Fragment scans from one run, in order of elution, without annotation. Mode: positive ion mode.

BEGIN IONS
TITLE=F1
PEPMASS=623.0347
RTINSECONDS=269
269.935 14
309.947 15
349.964 15
351.965 24
371.964 14
393.969 34
415.979 30
455.989 37
456.034 13
456.992 15
475.995 14
477.987 38
478.989 20
519.992 13
540.008 100
558.016 29
559.020 21
623.032 71
END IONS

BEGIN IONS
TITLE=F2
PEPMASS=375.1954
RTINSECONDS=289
85.045 8
97.092 10
105.071 8
119.088 9
131.000 11
143.093 13
145.052 14
148.052 11
177.128 15
182.192 15
208.172 12
210.187 100
210.234 8
211.192 16
212.200 16
226.179 13
228.116 8
228.199 11
END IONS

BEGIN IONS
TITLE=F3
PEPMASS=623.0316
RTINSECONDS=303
207.962 13
289.946 14
292.931 14
331.961 22
393.969 17
413.974 29
415.972 25
455.989 24
475.998 33
477.990 52
538.001 16
540.010 100
541.020 21
542.019 15
558.012 33
584.885 13
586.886 18
623.031 100
END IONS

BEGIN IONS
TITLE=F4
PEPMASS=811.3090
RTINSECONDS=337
54.081 5
201.123 5
230.833 5
234.206 5
319.188 5
354.862 5
372.215 5
409.167 16
410.163 6
421.722 5
423.144 5
425.023 5
425.137 100
426.142 36
426.300 4
427.141 9
428.147 4
605.556 6
END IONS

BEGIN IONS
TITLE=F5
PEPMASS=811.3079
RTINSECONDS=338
119.088 6
151.013 5
329.169 6
340.272 11
353.223 6
389.222 6
407.066 6
411.340 5
422.024 7
425.138 100
426.136 33
427.145 10
533.177 6
552.587 5
595.205 6
611.454 6
619.388 6
702.964 6
END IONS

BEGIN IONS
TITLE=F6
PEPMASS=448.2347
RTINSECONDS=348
84.961 7
105.072 7
121.103 6
133.066 100
134.068 11
135.085 6
147.118 6
149.065 7
151.075 6
166.977 6
195.101 7
197.120 6
235.134 7
284.185 6
297.133 14
298.142 6
307.216 6
389.190 6
END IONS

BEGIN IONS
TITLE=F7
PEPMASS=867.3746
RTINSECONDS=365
113.060 2
154.932 2
158.919 3
282.141 2
388.430 2
407.130 2
415.208 3
437.194 11
438.197 5
444.901 2
452.771 2
453.168 100
453.269 3
453.926 4
454.169 20
455.170 8
491.137 3
605.565 5
END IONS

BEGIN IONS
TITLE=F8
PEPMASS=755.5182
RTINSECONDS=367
178.035 10
184.077 47
184.121 13
201.120 11
218.880 10
272.174 10
294.278 30
299.063 11
304.061 12
323.308 92
324.311 12
338.331 10
339.307 21
341.316 100
342.320 12
437.197 32
438.194 35
439.199 11
END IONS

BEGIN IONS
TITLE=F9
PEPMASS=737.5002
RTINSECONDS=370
115.034 5
139.020 5
184.069 5
256.943 6
325.323 8
352.969 5
361.161 5
407.868 5
437.044 5
437.194 100
437.260 8
438.200 20
438.256 5
439.195 5
644.012 9
692.975 5
707.567 5
737.495 38
END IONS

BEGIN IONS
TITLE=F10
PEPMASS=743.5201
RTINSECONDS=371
144.062 14
184.073 18
206.872 13
233.073 14
240.179 13
255.095 14
282.279 16
299.269 14
311.309 100
312.311 44
329.318 64
330.322 25
412.123 13
437.195 32
438.197 32
571.014 13
603.540 21
605.552 18
END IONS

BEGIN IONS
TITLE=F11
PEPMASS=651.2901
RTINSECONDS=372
101.085 6
107.085 5
135.118 5
155.013 24
173.028 5
211.040 8
229.045 5
234.974 12
291.002 5
316.324 5
324.974 5
325.275 100
326.281 22
351.293 6
401.062 6
437.197 12
462.325 5
535.185 5
END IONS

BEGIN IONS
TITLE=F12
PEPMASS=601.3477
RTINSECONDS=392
97.104 14
149.034 12
153.084 13
255.051 12
282.283 14
285.157 12
292.230 11
301.175 12
306.990 13
313.161 16
322.280 21
323.162 100
324.161 21
334.914 12
437.984 12
449.364 13
526.282 11
537.081 12
END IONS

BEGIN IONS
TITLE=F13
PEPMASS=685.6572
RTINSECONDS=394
105.108 7
250.154 6
282.292 7
296.298 27
297.294 12
323.315 14
324.307 14
325.270 6
325.322 98
326.325 28
327.322 8
341.318 17
342.321 6
343.334 100
344.336 25
345.355 7
467.250 6
596.477 6
END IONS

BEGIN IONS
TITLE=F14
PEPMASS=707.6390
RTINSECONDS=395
95.087 9
102.127 8
149.017 12
184.075 28
209.114 9
293.990 10
296.288 8
324.326 8
325.277 14
327.342 8
343.327 21
363.307 11
365.316 100
366.318 23
367.323 10
462.210 8
582.222 9
586.239 8
END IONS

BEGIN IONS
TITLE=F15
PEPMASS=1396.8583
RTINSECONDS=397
245.962 8
325.277 9
344.336 8
363.310 7
437.876 7
448.286 13
449.335 8
466.293 100
467.298 16
468.298 7
488.275 16
489.276 7
492.777 9
504.273 9
594.362 11
931.581 21
932.595 14
1334.945 10
END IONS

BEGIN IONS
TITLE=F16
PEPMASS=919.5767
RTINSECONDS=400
217.137 11
302.307 10
313.275 34
314.278 14
325.279 23
361.225 12
393.234 12
405.236 12
409.178 13
436.282 25
448.289 22
454.296 79
455.300 21
456.297 15
466.294 100
467.298 44
489.284 11
555.212 11
END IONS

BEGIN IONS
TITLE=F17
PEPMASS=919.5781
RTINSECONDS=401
162.011 14
209.019 11
282.282 18
313.272 69
314.273 19
325.276 39
326.283 15
397.216 12
405.242 12
436.288 14
448.287 18
454.293 93
455.299 34
466.294 100
467.301 22
895.998 13
910.720 11
915.489 13
END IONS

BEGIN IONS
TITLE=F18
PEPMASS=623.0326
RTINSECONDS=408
168.005 14
289.946 29
291.945 23
325.319 16
393.973 24
413.981 22
415.975 21
435.996 16
455.991 20
457.979 17
475.993 61
477.994 36
540.010 88
541.003 19
558.017 44
559.017 18
621.425 17
623.034 100
END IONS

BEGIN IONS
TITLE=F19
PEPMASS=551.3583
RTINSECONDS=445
89.058 10
123.045 13
126.062 11
149.005 10
169.085 10
177.111 10
184.072 22
200.140 12
221.151 10
226.268 14
258.111 10
275.209 10
334.150 13
403.285 12
437.252 14
489.034 12
510.384 10
551.356 100
END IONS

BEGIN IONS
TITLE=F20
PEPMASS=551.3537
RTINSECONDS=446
123.082 14
161.134 13
184.072 13
189.164 15
190.166 14
213.163 14
217.073 11
269.188 12
293.162 11
303.153 13
333.243 13
335.245 11
342.185 12
379.228 13
456.344 14
489.359 15
491.277 14
551.353 100
END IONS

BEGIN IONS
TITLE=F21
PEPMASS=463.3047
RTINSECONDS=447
111.042 8
111.056 13
123.089 9
164.985 9
171.068 8
178.054 11
179.178 8
206.126 8
207.062 9
228.126 8
259.125 9
276.828 9
292.302 9
305.168 10
308.301 8
334.209 10
438.184 9
463.304 100
END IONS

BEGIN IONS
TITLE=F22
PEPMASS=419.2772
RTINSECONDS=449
105.069 10
136.060 8
137.079 8
140.963 13
163.081 7
164.931 9
184.076 13
192.991 11
216.979 11
250.944 9
291.201 9
298.289 9
307.021 9
334.183 8
336.250 11
362.152 8
372.315 8
419.277 100
END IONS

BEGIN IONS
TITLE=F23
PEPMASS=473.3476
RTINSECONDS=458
84.082 12
95.060 11
95.083 10
142.915 13
149.919 13
174.066 13
190.126 13
195.099 11
208.083 10
214.078 12
235.147 10
274.867 12
286.142 11
292.903 11
309.129 11
319.205 12
371.242 11
473.348 100
END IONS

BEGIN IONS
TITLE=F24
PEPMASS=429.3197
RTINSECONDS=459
112.111 7
123.117 7
129.071 7
129.091 7
156.083 7
163.055 7
168.141 7
187.152 7
189.074 7
214.937 7
251.042 7
311.296 12
324.351 7
327.076 8
339.224 12
354.314 12
368.257 8
429.319 100
END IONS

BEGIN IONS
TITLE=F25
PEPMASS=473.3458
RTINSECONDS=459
102.093 10
103.041 12
113.096 10
120.051 9
121.101 9
161.175 10
187.078 10
188.091 10
213.041 10
213.079 11
235.132 10
236.167 9
265.276 9
324.358 9
367.049 10
396.207 10
416.303 10
473.347 100
END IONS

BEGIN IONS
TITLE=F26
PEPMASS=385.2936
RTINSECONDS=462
107.085 4
113.022 4
121.097 4
123.080 4
125.004 5
126.092 3
130.064 3
153.055 4
153.917 3
163.111 4
215.030 3
233.040 4
324.329 11
324.383 3
325.325 4
327.080 7
365.238 3
385.293 100
END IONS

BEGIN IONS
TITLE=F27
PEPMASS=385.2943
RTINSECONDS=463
95.083 10
107.051 7
112.113 8
158.979 6
159.059 7
190.125 6
209.073 6
234.033 7
283.284 7
296.199 6
324.327 10
325.325 12
327.077 10
338.306 7
338.767 6
343.002 7
349.375 9
385.294 100
END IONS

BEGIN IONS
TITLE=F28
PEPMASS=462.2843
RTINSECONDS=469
106.068 15
121.001 16
121.097 14
135.121 14
181.120 49
192.141 26
197.067 14
202.122 26
204.116 15
208.133 51
209.141 19
223.172 15
290.135 20
350.155 36
351.159 18
402.266 26
403.264 21
462.284 100
END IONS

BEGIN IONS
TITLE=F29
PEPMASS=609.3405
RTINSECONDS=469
109.103 8
155.108 7
206.943 8
225.073 7
295.211 7
305.227 7
310.318 7
321.247 7
353.365 8
394.993 7
428.324 7
467.374 11
468.391 9
483.196 8
489.342 7
503.345 7
594.459 8
609.340 100
END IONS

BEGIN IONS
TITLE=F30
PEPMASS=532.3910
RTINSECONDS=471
98.064 56
108.090 46
117.091 67
157.124 57
207.106 37
233.175 98
248.052 37
262.190 37
265.163 48
267.194 54
290.209 100
329.090 43
347.253 49
367.275 39
450.314 40
472.270 38
478.319 38
532.395 52
END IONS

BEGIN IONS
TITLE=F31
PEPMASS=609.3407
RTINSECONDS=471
98.986 18
152.036 16
184.067 13
238.154 13
290.206 13
292.214 15
293.239 12
296.288 14
308.221 13
310.312 13
311.262 18
338.229 13
341.230 13
399.279 16
467.378 17
547.325 12
552.378 13
609.345 100
END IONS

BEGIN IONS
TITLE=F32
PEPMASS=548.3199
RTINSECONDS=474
117.091 36
120.047 22
121.103 26
143.088 24
207.137 32
234.152 58
252.160 29
253.161 21
299.172 22
315.201 22
316.153 45
332.224 22
376.174 28
389.251 27
447.297 21
488.306 47
546.370 32
548.322 100
END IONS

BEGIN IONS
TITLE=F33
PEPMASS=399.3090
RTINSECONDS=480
79.013 8
104.111 9
107.087 8
109.065 9
130.057 8
130.136 9
174.100 7
175.148 7
184.072 7
184.105 7
197.131 6
211.060 6
233.960 6
247.189 6
255.184 6
264.270 6
397.237 36
399.310 100
END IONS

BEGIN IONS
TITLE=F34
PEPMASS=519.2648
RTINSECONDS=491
91.056 9
113.001 8
124.044 7
132.101 10
146.988 10
180.111 8
193.124 8
237.078 9
251.051 8
293.250 9
307.112 10
344.144 9
363.177 16
395.250 8
441.319 9
481.363 8
517.419 8
519.262 100
END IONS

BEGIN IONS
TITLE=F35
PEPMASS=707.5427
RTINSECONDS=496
83.088 5
133.085 4
135.118 4
175.101 4
184.073 23
199.174 4
282.292 5
286.193 4
311.044 4
313.277 5
360.693 4
364.308 4
365.267 100
366.269 19
487.347 5
564.553 7
565.552 4
705.401 4
END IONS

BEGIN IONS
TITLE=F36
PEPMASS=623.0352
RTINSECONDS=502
206.968 14
264.270 34
290.931 14
352.971 14
373.966 16
391.984 14
402.188 14
413.976 19
415.977 32
418.951 14
455.991 25
477.992 30
540.005 63
540.154 13
558.010 18
562.350 14
565.388 15
623.031 100
END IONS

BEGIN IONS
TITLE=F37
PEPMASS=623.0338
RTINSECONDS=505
86.097 16
184.076 100
252.270 18
264.269 27
265.280 15
349.960 16
351.960 18
353.264 35
393.979 21
413.979 37
415.973 20
455.986 17
475.995 20
477.991 45
540.002 65
621.275 15
621.342 17
623.034 55
END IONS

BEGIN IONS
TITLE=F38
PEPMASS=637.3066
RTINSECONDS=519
117.093 19
233.175 15
239.048 15
252.269 13
337.027 23
338.026 18
371.246 19
390.251 15
393.090 28
447.296 13
469.117 16
505.333 19
525.183 29
526.188 21
563.390 18
581.244 100
582.243 46
637.305 26
END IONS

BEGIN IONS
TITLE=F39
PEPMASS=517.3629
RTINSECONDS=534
107.050 45
149.062 38
163.112 28
193.121 20
202.125 34
205.125 50
213.078 21
267.144 21
275.174 19
276.153 20
303.169 43
304.147 36
321.183 22
405.239 43
406.243 21
490.357 26
515.397 41
517.363 100
END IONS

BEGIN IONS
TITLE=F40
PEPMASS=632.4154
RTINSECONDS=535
311.121 6
402.262 6
460.269 15
461.277 9
502.271 6
506.335 5
517.286 6
518.282 6
520.288 13
521.294 11
522.302 6
523.249 6
572.394 19
575.352 9
576.394 8
629.417 6
630.407 14
632.417 100
END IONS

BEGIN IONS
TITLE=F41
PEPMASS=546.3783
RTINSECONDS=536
139.109 9
151.075 11
179.072 12
225.078 23
226.084 18
276.159 21
304.151 12
322.124 13
322.168 10
377.193 16
378.224 11
434.256 41
435.259 20
437.214 11
489.314 11
543.382 9
544.380 11
546.376 100
END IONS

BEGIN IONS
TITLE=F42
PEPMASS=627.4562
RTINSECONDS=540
216.139 28
233.085 14
234.153 25
242.291 17
244.137 26
269.102 14
280.160 19
288.122 20
290.142 23
291.140 17
302.206 15
306.172 18
308.150 100
309.150 18
421.259 71
463.304 22
517.284 21
625.444 24
END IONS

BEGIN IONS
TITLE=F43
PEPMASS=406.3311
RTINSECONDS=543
136.104 40
182.084 53
184.074 100
185.084 36
189.027 32
197.080 33
207.023 36
240.882 39
264.276 53
283.262 62
288.271 32
299.867 39
317.088 32
340.943 39
360.017 36
360.314 59
362.333 32
404.384 34
END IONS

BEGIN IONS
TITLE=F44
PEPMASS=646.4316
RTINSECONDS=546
146.980 21
194.064 20
263.278 22
264.268 44
265.110 32
266.119 21
282.134 21
311.074 19
313.808 21
322.177 19
533.317 34
534.310 56
535.306 21
585.405 24
587.355 20
589.359 22
644.422 20
646.430 100
END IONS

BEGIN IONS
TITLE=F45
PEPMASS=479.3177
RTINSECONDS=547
95.087 54
109.132 47
130.075 53
131.085 75
155.091 53
157.067 50
163.119 47
181.059 49
183.148 53
275.079 64
285.167 81
291.078 97
313.155 52
347.140 78
403.207 88
404.202 100
461.277 46
477.319 78
END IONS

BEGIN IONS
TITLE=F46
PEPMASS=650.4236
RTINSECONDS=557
252.274 25
264.268 83
284.152 21
304.152 58
326.164 46
344.170 29
396.284 32
456.299 45
457.297 21
478.278 33
479.274 25
538.291 32
568.424 44
569.421 25
590.401 100
591.417 49
647.427 39
650.425 87
END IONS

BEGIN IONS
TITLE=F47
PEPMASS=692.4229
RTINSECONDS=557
86.064 7
109.105 7
150.065 7
184.073 10
204.156 9
239.161 9
249.113 9
280.125 8
281.141 12
310.280 8
329.144 13
341.189 7
370.687 7
425.256 7
479.302 8
551.508 16
559.417 9
692.423 100
END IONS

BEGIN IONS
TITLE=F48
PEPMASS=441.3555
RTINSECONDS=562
95.089 8
130.066 9
135.081 7
143.095 8
155.071 8
167.037 14
170.881 8
187.094 7
195.104 8
199.025 7
202.113 8
295.200 10
301.108 7
326.303 9
384.358 8
425.842 8
439.326 7
441.357 100
END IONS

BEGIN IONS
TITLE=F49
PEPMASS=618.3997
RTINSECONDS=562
75.902 34
93.087 38
211.098 52
237.110 47
250.142 52
251.144 38
261.131 34
264.271 44
294.135 67
349.958 46
393.967 51
446.251 33
455.994 48
461.334 33
540.006 93
558.026 81
558.396 37
618.397 100
END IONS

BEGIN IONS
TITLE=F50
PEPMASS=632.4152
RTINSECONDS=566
209.081 6
234.149 9
262.146 8
266.142 12
267.144 6
290.142 8
293.175 32
308.155 12
309.149 8
326.169 7
460.266 16
520.292 8
570.366 6
572.395 28
573.396 10
576.358 6
630.397 12
632.414 100
END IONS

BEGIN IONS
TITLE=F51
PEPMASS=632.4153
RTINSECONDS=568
211.098 29
216.138 14
244.132 13
251.093 11
266.140 17
280.160 7
290.142 8
293.175 32
294.179 12
306.139 8
308.150 17
460.272 13
461.274 11
520.283 8
572.393 37
573.395 13
630.402 22
632.414 100
END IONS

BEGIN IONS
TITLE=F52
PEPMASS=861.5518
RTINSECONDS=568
149.060 22
415.178 100
416.182 21
471.240 77
472.243 24
473.244 12
527.302 60
528.304 40
563.230 23
564.232 13
581.242 33
582.242 11
583.369 12
619.287 16
637.306 20
675.359 14
693.362 11
731.413 15
END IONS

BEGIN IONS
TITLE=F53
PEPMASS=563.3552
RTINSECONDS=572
137.063 14
169.086 20
177.088 49
178.090 25
191.176 14
197.083 23
199.098 28
209.113 15
219.063 19
282.275 26
387.717 15
391.216 22
448.273 17
503.336 30
504.355 26
505.346 17
561.335 19
563.357 100
END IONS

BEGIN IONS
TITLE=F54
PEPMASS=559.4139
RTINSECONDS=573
123.076 8
167.068 12
169.087 10
177.090 100
178.094 10
179.069 8
191.102 8
193.121 21
194.125 15
281.170 19
281.205 9
297.198 10
309.206 18
347.145 9
403.201 28
413.287 17
446.250 15
459.271 11
END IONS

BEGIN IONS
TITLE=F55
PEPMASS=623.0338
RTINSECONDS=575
176.145 18
207.138 30
234.150 44
262.143 22
263.144 16
264.272 94
265.272 30
273.197 14
280.155 100
281.157 17
302.144 14
415.974 15
455.988 15
475.994 14
477.987 27
540.005 48
558.024 29
623.034 65
END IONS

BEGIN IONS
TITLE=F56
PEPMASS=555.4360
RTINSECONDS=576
150.129 11
151.077 6
179.072 10
181.125 37
182.125 20
197.081 7
206.119 9
208.134 31
221.043 7
226.148 7
234.116 11
236.131 100
237.135 23
239.093 9
254.141 12
255.148 6
257.060 7
446.252 12
END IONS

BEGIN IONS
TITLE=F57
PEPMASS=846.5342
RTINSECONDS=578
95.089 6
184.074 26
261.171 5
299.262 4
349.137 7
361.191 6
406.193 7
659.604 6
661.605 5
662.620 6
784.491 5
784.560 6
786.523 6
807.989 8
843.532 23
843.684 5
844.539 16
846.535 100
END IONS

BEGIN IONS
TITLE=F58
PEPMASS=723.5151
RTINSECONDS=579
184.074 100
277.156 28
278.144 18
295.172 32
304.154 23
305.158 17
306.173 45
324.180 24
337.179 21
361.209 25
366.193 19
379.224 31
421.245 19
551.368 29
552.377 18
578.522 34
663.496 59
664.499 20
END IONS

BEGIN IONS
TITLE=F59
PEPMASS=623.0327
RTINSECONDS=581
216.139 21
234.148 26
235.152 39
262.146 28
264.271 99
265.268 51
278.141 17
280.156 100
282.280 36
298.164 38
335.196 41
336.197 19
393.973 23
410.294 21
477.993 20
540.007 53
558.021 19
623.034 82
END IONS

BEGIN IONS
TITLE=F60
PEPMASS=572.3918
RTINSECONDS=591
115.085 8
177.093 12
178.062 8
202.121 8
203.125 9
230.119 9
238.138 8
239.058 9
248.128 27
266.141 25
295.180 8
400.248 14
460.265 41
461.269 22
512.369 22
513.373 9
569.420 11
572.391 100
END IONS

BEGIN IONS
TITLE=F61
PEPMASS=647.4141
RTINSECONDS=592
189.125 29
206.143 20
236.133 18
261.096 22
263.132 28
264.127 20
264.271 82
281.141 67
282.281 33
312.323 20
361.211 21
379.213 30
382.213 23
587.399 27
644.424 21
645.449 60
645.499 23
647.416 100
END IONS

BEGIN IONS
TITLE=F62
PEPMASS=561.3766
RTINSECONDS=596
156.147 10
169.047 10
180.052 9
223.099 9
237.115 37
281.154 9
282.281 16
310.308 9
386.227 13
449.253 16
450.256 13
451.264 10
517.395 11
517.434 10
559.395 24
559.438 10
559.518 19
561.380 100
END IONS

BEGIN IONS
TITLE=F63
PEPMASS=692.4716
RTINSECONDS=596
184.074 45
239.240 9
340.215 10
348.188 12
357.353 10
386.224 10
495.327 11
498.339 21
520.337 19
521.332 10
551.497 14
610.462 21
632.451 43
633.451 17
634.461 10
689.524 24
690.506 16
692.470 100
END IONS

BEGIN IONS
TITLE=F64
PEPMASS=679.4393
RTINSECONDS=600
156.139 12
170.156 10
193.090 16
195.103 10
221.081 23
237.078 16
239.093 30
246.149 10
338.345 36
339.342 19
465.334 10
477.318 51
478.323 12
551.330 11
577.460 10
617.395 10
677.420 54
679.440 100
END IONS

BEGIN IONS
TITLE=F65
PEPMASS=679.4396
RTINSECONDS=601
100.075 6
142.125 8
195.103 11
201.167 8
221.081 12
237.078 8
239.092 28
257.101 9
321.321 10
338.342 13
339.344 15
477.323 17
577.458 9
619.417 7
620.423 9
637.486 8
677.418 20
679.440 100
END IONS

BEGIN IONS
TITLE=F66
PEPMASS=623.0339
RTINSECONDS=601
142.131 10
264.269 100
265.271 17
266.102 10
268.302 15
282.281 11
283.285 13
287.947 10
292.937 12
353.950 11
391.979 15
393.968 15
413.982 9
455.983 10
477.985 17
540.007 52
558.011 9
623.032 25
END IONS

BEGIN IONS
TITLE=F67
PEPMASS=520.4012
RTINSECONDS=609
149.098 13
163.114 6
181.123 11
190.125 13
191.108 28
208.134 5
209.117 8
219.103 4
232.133 12
250.145 100
251.149 12
278.139 19
279.142 5
296.150 20
297.154 8
408.276 12
409.281 5
520.400 39
END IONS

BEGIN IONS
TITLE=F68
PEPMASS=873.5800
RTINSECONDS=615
171.097 15
200.126 16
212.128 15
263.175 14
333.199 14
334.158 15
462.312 13
494.155 14
569.331 13
613.424 14
619.428 16
791.574 26
792.576 28
813.561 62
814.559 22
869.572 15
870.586 24
873.586 100
END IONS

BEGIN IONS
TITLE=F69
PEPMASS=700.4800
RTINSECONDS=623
157.125 16
184.079 23
203.128 20
230.142 19
251.187 16
265.065 16
267.089 16
275.152 18
320.152 30
528.332 22
590.361 16
603.534 17
605.550 21
641.462 23
697.515 26
698.445 21
698.524 22
700.478 100
END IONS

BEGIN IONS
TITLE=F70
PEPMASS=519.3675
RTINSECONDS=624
147.129 6
172.079 6
207.171 6
217.184 6
251.047 15
251.150 6
252.047 7
295.119 9
305.175 6
307.111 28
308.115 16
363.174 32
364.177 10
407.243 33
408.241 8
409.239 6
517.356 9
519.366 100
END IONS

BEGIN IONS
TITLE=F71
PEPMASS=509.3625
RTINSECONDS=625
81.069 10
98.995 8
111.044 11
123.118 14
138.129 9
187.154 8
188.165 9
245.208 8
254.239 9
281.287 10
285.165 8
319.806 8
336.803 10
397.233 15
438.292 10
507.354 12
507.407 8
509.362 100
END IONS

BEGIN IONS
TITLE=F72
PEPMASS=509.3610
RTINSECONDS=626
83.089 12
119.951 13
133.087 11
169.088 13
175.106 11
211.240 11
256.269 18
259.243 11
311.285 12
321.233 10
321.280 10
338.189 10
397.237 13
406.793 10
410.970 12
426.955 11
432.283 12
509.360 100
END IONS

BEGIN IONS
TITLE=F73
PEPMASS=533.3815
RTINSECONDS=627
93.068 7
137.133 7
153.134 6
167.083 7
199.149 7
247.168 6
281.295 23
282.282 100
284.973 7
291.157 8
299.305 20
307.109 7
327.358 6
363.170 25
419.233 11
473.360 8
531.373 16
533.389 22
END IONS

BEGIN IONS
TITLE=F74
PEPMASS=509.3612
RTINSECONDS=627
98.064 8
136.039 7
171.118 9
196.194 8
271.275 8
281.244 8
294.157 7
312.166 8
315.388 7
321.115 8
363.784 8
391.351 9
397.237 12
398.245 12
435.363 8
468.333 8
507.440 9
509.363 100
END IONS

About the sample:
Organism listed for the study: Homo sapiens
Mass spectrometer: maXis
Preparation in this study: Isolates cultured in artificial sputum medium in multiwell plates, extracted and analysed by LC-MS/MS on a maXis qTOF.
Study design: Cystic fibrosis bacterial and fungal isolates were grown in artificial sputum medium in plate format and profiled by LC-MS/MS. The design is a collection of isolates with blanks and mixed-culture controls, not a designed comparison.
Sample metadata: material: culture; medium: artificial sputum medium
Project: CF Strains ASM Media
Tags: Cystic Fibrosis, isolates, pathogen
Repository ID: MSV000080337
